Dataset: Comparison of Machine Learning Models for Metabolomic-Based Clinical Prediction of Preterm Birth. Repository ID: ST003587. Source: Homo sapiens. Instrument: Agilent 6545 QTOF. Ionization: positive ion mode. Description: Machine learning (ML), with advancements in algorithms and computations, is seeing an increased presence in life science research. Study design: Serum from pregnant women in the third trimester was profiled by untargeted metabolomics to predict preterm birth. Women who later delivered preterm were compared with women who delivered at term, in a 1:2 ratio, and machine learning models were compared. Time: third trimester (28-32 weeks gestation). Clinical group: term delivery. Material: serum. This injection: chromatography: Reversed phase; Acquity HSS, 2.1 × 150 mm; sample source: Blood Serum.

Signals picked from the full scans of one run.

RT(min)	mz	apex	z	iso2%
10.19	345.166	1.0e3	-	-
10.19	313.213	8.8e2	-	-
10.19	212.052	6.8e2	-	-
10.20	444.307	9.9e2	2	-
10.20	446.785	3.0e3	-	-
10.22	630.476	7.6e2	-	-
10.22	250.179	6.3e2	-	-
10.22	561.381	9.9e2	-	-
10.23	544.336	2.6e3	1	-
10.23	280.654	2.1e3	2	-
10.23	435.293	7.9e2	-	-
10.23	349.161	1.4e3	-	-
10.24	563.357	4.3e3	2	-
10.24	560.879	1.5e3	1	-
10.24	369.098	8.2e2	-	-
10.24	552.364	7.3e2	-	-
10.24	432.268	6.5e2	-	-
10.24	321.240	1.9e3	1	-
10.24	366.299	1.4e3	1	-
10.25	269.208	1.5e3	-	-
10.25	410.255	9.8e2	2	-
10.25	319.223	3.8e3	1	-
10.27	680.430	8.5e2	-	-
10.28	443.182	1.8e3	1	-
10.28	530.353	6.8e2	-	-
10.28	542.347	1.2e3	-	-
10.29	388.242	8.2e2	-	-
10.29	680.932	6.7e2	-	-
10.29	265.215	8.3e2	-	-
10.29	319.187	6.5e2	-	-
10.30	538.866	2.1e3	-	-
10.30	709.469	1.1e3	1	-
10.30	243.134	1.1e3	-	-
10.30	431.314	6.5e2	-	-
10.31	204.138	2.3e3	1	-
10.31	421.793	1.6e3	2	-
10.31	214.216	9.4e2	-	-
10.31	413.280	6.2e2	-	-
10.32	371.179	1.1e3	-	-
10.32	425.276	7.8e2	-	-
10.32	372.273	3.3e3	1	-
10.32	203.599	2.4e3	2	-
10.32	825.552	2.1e3	1	-
10.32	281.210	1.6e3	-	-
10.32	675.406	9.4e2	1	-
10.32	253.143	8.8e2	-	-
10.33	539.367	1.2e3	-	-
10.33	427.244	9.3e2	1	-
10.33	665.442	2.0e3	1	-
10.33	293.207	1.7e3	-	-
10.33	271.165	1.2e3	-	-
10.34	331.223	4.2e3	1	-
10.34	259.631	1.1e3	2	-
10.34	253.106	8.1e2	-	-
10.34	502.288	1.7e3	1	-
10.34	592.409	9.8e2	-	-
10.34	265.178	6.9e2	-	-
10.34	172.580	6.4e2	-	-
10.35	186.578	6.9e2	-	-
10.35	621.416	3.3e3	1	-
10.35	658.417	1.3e3	2	-
10.35	616.461	8.2e2	-	-
10.36	438.296	3.2e3	-	-
10.36	178.088	2.1e3	2	-
10.36	591.406	3.9e3	-	-
10.36	387.212	7.0e2	-	-
10.36	238.625	6.2e2	-	-
10.37	460.278	9.4e2	-	-
10.37	461.283	6.8e2	-	-
10.38	333.166	1.4e3	-	-
10.38	439.299	6.3e2	-	-
10.38	328.179	1.8e3	2	-
10.38	572.435	1.4e3	1	-
10.38	203.580	1.3e3	-	-
10.38	410.147	9.3e2	-	-
10.38	291.089	6.9e2	-	-
10.39	399.174	3.4e3	1	-
10.39	416.164	1.8e3	1	-
10.39	393.157	1.4e3	1	-
10.39	354.263	8.4e2	-	-
10.39	333.145	7.9e2	-	-
10.39	249.184	3.1e3	1	-
10.39	224.093	1.5e3	-	-
10.39	335.181	1.4e3	-	-
10.39	240.232	8.0e2	-	-
10.39	174.080	6.3e2	-	-
10.40	516.853	2.2e3	-	-
10.40	528.409	1.8e3	1	-
10.40	297.181	6.2e2	-	-
10.41	285.152	2.3e3	2	-
10.41	513.340	1.4e3	1	-
10.41	636.906	1.1e3	-	-
10.41	569.299	1.1e3	-	-
10.41	367.244	8.1e2	-	-
10.41	531.351	4.4e3	1	-
10.41	548.378	3.6e3	1	-
10.41	781.526	3.3e3	-	-
10.41	519.833	2.9e3	1	-
10.41	285.203	2.0e3	1	-
10.41	434.753	1.4e3	2	-
10.41	575.315	7.7e2	-	-
10.42	402.257	3.4e3	2	-
10.42	484.383	2.6e3	1	-
10.42	576.409	1.3e3	-	-
10.42	365.134	7.1e2	-	-
10.43	290.639	1.1e3	-	-
10.43	508.338	7.7e2	-	-
10.43	289.640	2.6e3	2	-
10.43	513.244	2.0e3	1	-
10.43	782.529	1.2e3	-	-
10.43	517.354	1.1e3	2	-
10.43	633.926	9.9e2	-	-
10.43	341.207	9.7e2	-	-
10.43	606.306	8.7e2	-	-
10.43	612.322	8.7e2	-	-
10.43	629.312	8.5e2	-	-
10.43	623.296	6.8e2	-	-
10.44	140.068	2.4e3	-	-
10.44	247.226	2.2e3	-	-
10.44	104.106	2.0e3	-	-
10.44	636.404	1.7e3	1	-
10.44	263.197	1.5e3	-	-
10.44	288.138	6.3e2	-	-
10.44	440.356	1.8e3	-	-
10.44	776.570	7.1e2	-	-
10.45	308.278	1.3e3	-	-
10.45	288.640	8.2e2	2	-
10.45	482.359	1.9e3	1	-
10.45	480.343	1.4e3	1	-
10.45	291.252	1.2e3	-	-
10.45	277.213	8.8e2	-	-
10.46	396.330	1.4e3	1	-
10.46	533.148	9.1e2	-	-
10.46	336.310	8.4e2	-	-
10.46	451.228	6.2e2	-	-
10.46	317.207	1.1e3	-	-
10.47	335.278	8.6e2	-	-
10.47	332.226	7.6e2	-	-
10.47	260.656	6.2e2	-	-
10.48	352.304	1.1e3	1	-
10.48	327.249	3.6e3	1	-
10.48	545.379	3.5e3	1	-
10.48	309.181	9.0e2	-	-
10.50	258.110	6.4e2	-	-
10.50	459.294	4.5e3	1	-
10.50	57.069	4.2e3	-	-
10.50	175.111	2.1e3	-	-
10.50	504.346	1.5e3	1	-
10.50	418.739	1.4e3	2	-
10.50	165.054	1.4e3	-	-
10.50	503.257	1.2e3	1	-
10.50	497.242	1.2e3	-	-
10.50	441.283	7.9e2	-	-
10.50	353.228	6.3e2	-	-
10.51	259.063	2.9e3	1	-
10.51	178.580	2.4e3	2	-
10.51	296.152	2.4e3	2	-
10.51	318.062	2.1e3	1	40
10.51	361.131	2.0e3	1	-
10.51	316.665	1.3e3	2	-
10.51	387.209	7.6e2	2	-
10.51	199.093	4.7e3	2	-
10.51	367.148	2.7e3	1	-
10.51	300.089	2.5e3	1	-
10.51	249.124	1.8e3	2	-
10.51	179.106	7.9e2	-	-
10.51	434.239	6.3e2	2	-
10.52	497.820	3.1e3	2	-
10.54	494.840	2.3e3	2	-
10.54	614.391	2.3e3	2	-
10.55	547.380	2.2e3	-	-
10.55	611.913	9.9e2	2	-
10.55	254.246	7.4e2	-	-
10.55	625.391	7.1e2	1	-
10.55	737.500	3.9e3	-	-
10.55	486.326	7.7e2	-	-
10.57	313.212	1.6e3	-	-
10.57	581.367	8.6e2	1	-
10.58	345.202	2.4e3	1	-
10.58	738.503	1.3e3	-	-
10.59	157.083	1.1e3	-	-
10.59	380.244	1.0e3	-	-
10.60	537.338	8.7e2	-	-
10.60	315.228	1.3e3	1	-
10.60	593.381	8.1e2	-	-
10.61	289.213	7.2e2	-	-
10.62	592.378	3.2e3	-	-
10.62	91.007	1.2e3	-	-
10.63	365.135	3.8e3	1	-
10.63	493.312	9.6e2	1	-
10.63	449.286	8.3e2	-	-
10.63	590.401	8.2e2	-	-
10.64	472.827	2.2e3	2	-
10.64	317.207	1.9e3	1	-
10.64	592.879	1.9e3	-	-
10.64	355.223	1.0e3	-	-
10.64	361.233	8.7e2	-	-
10.64	367.186	7.0e2	-	-
10.65	399.197	2.3e3	1	-
10.65	589.900	1.4e3	-	-
10.65	405.259	8.0e2	-	-
10.66	335.182	1.6e3	1	-
10.66	399.249	1.3e3	-	-
10.66	69.994	4.4e3	-	-
10.66	421.231	4.1e3	1	-
10.66	262.143	3.4e3	1	-
10.66	101.950	1.3e3	-	-
10.67	199.093	2.8e3	-	-
10.67	464.312	1.9e3	1	-
10.67	161.096	1.4e3	-	-
10.67	142.976	1.2e3	-	-
10.67	296.152	1.0e3	2	-
10.67	323.197	9.5e2	-	-
10.67	300.089	7.6e2	-	-
10.67	259.063	9.3e2	-	-
10.69	299.197	1.5e3	-	-
10.69	687.437	6.7e2	1	-
10.70	567.887	1.6e3	1	-
10.70	140.951	1.2e3	-	-
10.70	283.223	2.5e3	1	-
10.72	311.197	3.2e3	1	-
10.73	70.991	1.9e3	-	-
10.73	503.353	7.8e2	-	-
10.73	693.474	3.4e3	1	8
10.73	451.315	9.5e2	-	-
10.74	570.365	3.9e3	2	-
10.74	371.275	1.2e3	-	-
10.74	568.388	9.0e2	-	-
10.74	442.300	6.3e2	-	-
10.75	332.137	1.2e3	-	-
10.76	373.233	8.6e2	-	-
10.77	665.425	1.0e3	-	-
10.77	450.814	1.9e3	1	-
10.77	354.263	1.1e3	-	-
10.78	883.594	8.3e2	-	-
10.80	281.172	3.2e3	-	-
10.80	453.793	2.5e3	-	-
10.80	508.374	1.2e3	1	-
10.80	665.926	7.0e2	2	-
10.80	335.124	1.2e3	-	-
10.81	545.874	1.7e3	-	-
10.81	367.186	9.1e2	-	-
10.81	233.189	7.4e2	-	-
10.81	567.348	1.1e3	1	-
10.82	548.352	4.2e3	2	-
10.82	537.360	6.4e2	2	-
10.82	236.164	6.4e2	-	-
10.85	124.964	1.1e3	-	-
10.85	546.375	1.0e3	2	-
10.85	549.355	9.0e2	-	-
10.85	295.166	3.3e3	1	-
10.86	409.197	2.3e3	1	-
10.87	138.980	6.6e2	-	-
10.88	431.279	3.6e3	2	-
10.88	649.447	1.8e3	-	-
10.88	643.411	1.3e3	2	-
10.88	428.800	1.1e3	-	-
10.89	379.186	4.7e3	1	-
10.90	182.961	8.2e2	-	-
10.91	314.304	1.3e3	-	-
10.91	354.262	1.3e3	-	-
10.91	839.568	1.3e3	-	-
10.91	140.067	1.2e3	-	-
10.91	389.264	8.5e2	-	-
10.92	269.246	1.4e3	-	-
10.92	329.207	1.4e3	1	-
10.92	490.335	6.5e2	-	-
10.92	339.156	3.1e3	1	-
10.92	345.238	8.8e2	-	-
10.92	517.274	6.3e2	-	-
10.93	239.130	7.3e2	-	-
10.93	465.244	6.2e2	-	-
10.94	315.228	3.0e3	-	-
10.94	369.127	1.2e3	-	-
10.94	341.152	1.1e3	-	-
10.94	383.203	1.0e3	-	-
10.94	515.347	7.1e2	-	-
10.95	526.339	3.7e3	1	-
10.95	57.069	1.1e3	-	-
10.95	363.110	1.0e3	-	-
10.95	92.503	7.0e2	-	-
10.95	640.934	6.4e2	-	-
10.96	523.861	1.6e3	2	-
10.96	325.218	9.6e2	-	-
10.97	298.131	6.7e2	-	-
10.97	411.092	1.6e3	1	21
10.97	302.069	6.9e2	-	-
10.98	179.570	1.1e3	-	-
10.98	200.083	1.0e3	-	-
10.98	621.901	9.9e2	-	-
10.98	526.840	2.0e3	-	-
10.98	205.085	1.5e3	-	-
10.98	635.432	9.8e2	1	-
10.98	317.114	7.4e2	-	-
10.99	621.399	1.5e3	1	-
11.01	295.166	8.4e2	-	-
11.01	316.231	7.2e2	-	-
11.02	591.406	1.5e3	1	-
11.04	379.186	5.2e3	1	-
11.04	354.262	2.3e3	1	-
11.04	502.349	8.5e2	-	-
11.04	618.921	7.5e2	-	-
11.04	542.424	7.0e2	-	-
11.04	409.265	2.0e3	-	-
11.05	547.379	2.5e3	1	-
11.05	309.205	1.2e3	-	-
11.06	353.207	3.8e3	1	-
11.06	257.174	7.1e2	-	-
11.06	605.422	9.9e2	-	-
11.07	795.542	1.3e3	-	-
11.07	498.398	1.0e3	1	-
11.07	503.353	3.7e3	1	-
11.07	504.326	3.5e3	2	-
11.08	409.767	8.3e2	-	-
11.09	501.848	1.6e3	-	-
11.09	596.908	7.7e2	-	-
11.10	331.223	4.2e3	1	-
11.10	599.386	1.9e3	2	-
11.10	454.372	7.3e2	-	-
11.12	410.345	6.4e2	-	-
11.14	186.583	2.9e3	2	-
11.14	366.320	6.4e2	-	-
11.14	91.504	3.8e3	-	-
11.14	166.070	1.2e3	-	-
11.15	297.239	1.6e3	-	-
11.16	581.364	7.3e2	-	-
11.18	480.336	7.6e2	-	-
11.20	482.313	3.5e3	2	-
11.20	751.516	1.3e3	-	-
11.20	479.835	1.3e3	-	-
11.22	361.176	1.6e3	-	-
11.22	545.306	8.1e2	-	-
11.22	92.006	6.2e2	-	-
11.22	574.895	9.2e2	-	-
11.23	301.213	1.1e3	-	-
11.24	577.372	1.9e3	2	-
11.24	309.181	7.4e2	-	-
11.25	366.206	2.0e3	1	-
11.27	299.197	8.5e2	-	-
11.27	373.233	8.0e2	-	-
11.29	349.176	1.4e3	1	-
11.29	391.186	8.0e2	-	-
11.31	211.111	7.7e2	-	-
11.31	439.187	1.4e3	1	45
11.31	190.598	6.4e2	-	-
11.32	385.167	7.2e2	-	-
11.33	329.244	1.5e3	-	-
11.34	375.249	8.7e2	-	-
11.34	509.307	1.4e3	1	-
11.34	460.801	1.3e3	2	-
11.34	552.882	8.7e2	2	-
11.35	457.821	9.8e2	-	-
11.36	460.299	2.2e3	1	-
11.36	555.359	1.9e3	2	-
11.36	341.265	6.6e2	-	-
11.37	321.238	8.3e2	-	-
11.39	650.420	7.1e2	-	-
11.41	201.975	1.3e3	-	-
11.41	271.165	1.1e3	-	-
11.41	707.489	8.1e2	-	-
11.43	361.176	1.4e3	1	-
11.43	649.447	7.5e2	-	-
11.45	315.228	1.9e3	-	-
11.45	605.421	9.7e2	-	-
11.45	336.288	9.6e2	-	-
11.46	327.228	4.1e3	1	-
11.46	479.260	1.3e3	-	-
11.46	533.848	1.0e3	-	-
11.46	530.868	8.2e2	2	-
11.47	628.406	7.1e2	2	-
11.47	350.304	8.2e2	-	-
11.47	723.426	6.9e2	-	-
11.49	533.346	1.5e3	-	-
11.49	561.395	1.3e3	1	-
11.51	303.230	1.6e3	1	-
11.52	325.213	3.4e3	1	-
11.52	353.172	1.0e3	-	-
11.52	512.414	6.7e2	-	-
11.53	743.395	1.3e3	1	-
11.53	348.288	1.3e3	1	-
11.54	517.369	1.3e3	1	-
11.55	233.189	1.6e3	1	-
11.55	438.286	1.2e3	-	-
11.56	473.343	1.4e3	1	-
11.57	317.244	8.1e2	-	-
11.60	429.317	1.3e3	1	-
11.60	385.290	7.6e2	-	-
11.61	341.265	6.3e2	-	-
11.61	512.502	2.3e3	1	-
11.62	325.204	1.1e3	-	-
11.62	511.333	1.6e3	-	-
11.64	223.987	8.9e2	-	-
11.64	511.835	8.1e2	2	-
11.65	606.394	7.4e2	-	-
11.66	331.222	6.6e2	-	-
11.66	508.855	7.5e2	-	-
11.67	403.231	6.3e2	-	-
11.67	448.288	1.8e3	1	-
11.70	228.232	8.0e2	-	-
11.70	311.218	1.7e3	1	-
